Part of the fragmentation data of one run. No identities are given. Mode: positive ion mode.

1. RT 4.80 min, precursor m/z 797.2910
131.0895	0.06
189.0766	0.06
208.1147	0.07
213.0830	0.06
219.1328	0.06
221.1357	0.06
226.1575	0.07
245.0435	0.06
247.1362	0.06
285.1040	0.06
311.2722	0.07
316.2058	0.06
345.1433	0.06
365.1359	1.00
366.1397	0.22
367.1382	0.09
367.2056	0.13
379.2364	0.06
425.0844	0.19
426.0802	0.07
433.1507	0.08
450.7182	0.06
455.1295	0.27
456.1334	0.18
457.1365	0.08
475.7138	0.09
509.2990	0.06
665.4037	0.06

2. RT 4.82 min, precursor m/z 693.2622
133.0889	0.07
157.1053	0.07
159.0852	0.10
197.1408	0.08
208.1406	0.08
209.0768	0.07
222.1481	0.07
230.1516	0.07
261.1093	1.00
262.1162	0.10
265.1386	0.12
288.2834	0.13
353.6648	0.09
357.1768	0.07
425.0860	0.19
426.0789	0.11
430.2487	0.08
455.1312	0.84
456.1334	0.14
504.2686	0.08
533.3063	0.08
537.3451	0.13
563.5769	0.09
629.3200	0.08
682.9084	0.12
685.4098	0.09
685.8992	0.08
690.5568	0.08

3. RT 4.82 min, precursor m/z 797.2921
126.0223	0.08
150.0591	0.09
170.1129	0.09
177.0981	0.09
199.1249	0.09
218.0688	0.10
237.1104	0.13
288.2875	0.16
289.2898	0.09
309.1887	0.08
337.1237	0.09
353.2013	0.08
363.2519	0.09
365.1359	1.00
366.1363	0.12
366.1907	0.08
369.2177	0.08
426.0847	0.11
427.0832	0.08
455.1301	0.28
456.1299	0.19
458.1310	0.09
466.9434	0.09
487.1474	0.09
507.2039	0.08
533.1273	0.09
590.8783	0.09
794.4293	0.08

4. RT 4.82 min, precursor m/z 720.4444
95.0987	0.07
121.0637	0.07
124.0814	0.08
129.0805	0.08
151.1131	0.09
169.0850	0.07
171.1357	0.07
244.2692	0.08
251.1247	0.07
269.2052	0.07
288.2893	1.00
289.0420	0.07
289.2931	0.43
317.0727	0.09
357.0947	0.10
385.0997	0.08
388.0787	0.12
403.1025	0.51
404.1058	0.07
405.1117	0.08
432.3007	0.07
433.1494	0.70
433.4630	0.09
434.1526	0.30
498.3215	0.08
500.8189	0.07
590.6222	0.08
718.3963	0.16

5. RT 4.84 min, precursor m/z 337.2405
119.0812	0.48
147.0254	0.45
166.1276	0.45
172.1389	0.55
205.1626	0.55
236.1990	0.45
245.1587	0.57
249.1281	0.48
281.1766	0.55
291.0804	0.50
299.1990	0.48
308.3014	0.45
317.1789	0.52
319.1992	0.79
321.2104	0.45
335.2136	0.31
335.2960	0.55
335.3228	0.48
337.2367	1.00

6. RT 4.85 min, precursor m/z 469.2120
105.0663	0.38
109.0673	0.40
125.0577	0.49
128.1155	0.38
147.1161	0.38
153.0893	0.44
165.0863	0.36
165.1272	0.36
173.0191	0.44
182.0945	0.38
186.1329	0.42
207.0950	0.38
210.1158	0.42
213.0860	0.36
233.0804	0.44
238.8924	0.44
242.1979	0.44
245.0435	0.44
245.1338	0.36
250.1521	0.49
261.1079	0.47
285.1008	0.36
295.1923	0.40
359.1258	0.44
380.2903	0.45
409.1821	1.00
449.3027	0.44
459.2209	0.45

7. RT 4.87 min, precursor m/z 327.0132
98.9844	1.00
109.1048	0.08
123.0450	0.07
124.0482	0.12
127.1071	0.12
128.0728	0.06
130.0786	0.08
139.0089	0.08
151.0740	0.06
155.1404	0.07
157.0968	0.06
167.1478	0.07
168.1041	0.06
171.1414	0.07
174.9922	0.53
175.9905	0.07
188.0120	0.06
197.0041	0.07
251.0008	0.19
251.1973	0.10
252.1624	0.06
252.9960	0.11
256.0352	0.08
273.1783	0.07
285.2807	0.10
293.2092	0.08
325.1685	0.08
327.0115	0.07

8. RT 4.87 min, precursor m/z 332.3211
98.9843	0.39
105.0353	0.14
121.0659	0.08
141.1289	0.06
149.0600	0.44
159.1329	0.06
160.0873	0.06
171.1079	0.08
174.1324	0.06
174.9861	0.06
175.9958	0.08
176.9873	0.11
181.1274	0.08
187.1434	0.08
195.1340	0.06
209.1430	0.07
218.1658	0.07
247.1145	0.07
252.9966	0.05
263.1076	0.07
270.2794	0.15
279.2360	0.08
281.7204	0.06
295.1890	0.08
317.1754	0.07
330.2274	0.19
332.3165	1.00

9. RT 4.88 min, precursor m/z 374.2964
111.0488	0.45
154.0823	0.50
163.0770	0.93
165.0174	0.45
181.0231	0.64
189.0439	0.48
208.0231	0.64
226.0576	0.64
226.2154	0.82
245.1681	0.52
251.1595	0.50
253.0517	0.48
258.0433	0.52
264.2339	0.48
271.0657	0.70
281.0468	0.48
285.0390	0.77
295.0922	0.52
296.0753	0.55
298.1065	0.61
299.2583	0.59
313.0699	0.48
315.0895	0.48
317.0976	0.48
335.1664	0.50
343.0966	0.52
356.2870	1.00
358.1008	0.80

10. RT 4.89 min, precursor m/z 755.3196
105.0704	0.09
131.0842	0.12
143.0842	0.09
152.0629	0.10
157.0880	0.08
159.0777	0.09
167.0875	0.09
181.0793	0.08
186.1113	0.09
207.1381	0.09
209.1718	0.08
253.1588	0.19
292.1772	0.08
315.1817	0.10
365.0694	0.09
383.1981	0.10
395.1794	0.15
397.2637	0.09
422.2326	0.09
425.2529	0.09
436.2203	0.09
455.2086	0.12
468.2506	0.09
563.3412	0.09
647.6970	0.10
735.3780	0.10
753.2993	0.09
755.3143	1.00

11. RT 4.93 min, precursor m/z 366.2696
96.0880	0.12
105.0295	0.11
105.0735	0.11
124.1234	0.09
146.0818	0.11
155.1031	0.09
156.0695	0.12
160.1173	0.11
163.0768	0.11
169.1599	0.09
178.0897	0.09
185.0629	0.09
188.1154	0.11
198.1161	0.15
212.1283	0.17
219.1327	0.10
224.1239	0.20
237.1163	0.09
265.1461	0.09
266.1766	0.09
299.0544	0.09
348.2522	1.00
349.2069	0.09
349.2560	0.41
350.2495	0.14
363.2137	0.10
364.1602	0.12
366.2656	0.46

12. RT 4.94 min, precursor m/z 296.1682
91.0517	0.08
103.0513	0.16
105.0324	0.13
107.0859	0.08
111.0820	0.07
121.1011	0.11
123.1194	0.09
131.0484	1.00
131.0881	0.08
135.0812	0.28
149.1301	0.14
151.0714	0.07
159.1176	0.07
163.0752	0.33
163.1478	0.45
164.1509	0.13
166.1235	0.33
168.1297	0.07
181.1553	0.13
226.0796	0.09
240.2339	0.08
241.1963	0.08
257.2466	0.24
259.2046	0.08
270.0865	0.07
277.1802	0.08
277.2100	0.10
278.2216	0.12

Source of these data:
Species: Homo sapiens
Mass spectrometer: maXis
Preparation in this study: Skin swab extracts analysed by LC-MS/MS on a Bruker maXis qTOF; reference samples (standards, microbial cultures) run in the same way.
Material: skin swab
Study: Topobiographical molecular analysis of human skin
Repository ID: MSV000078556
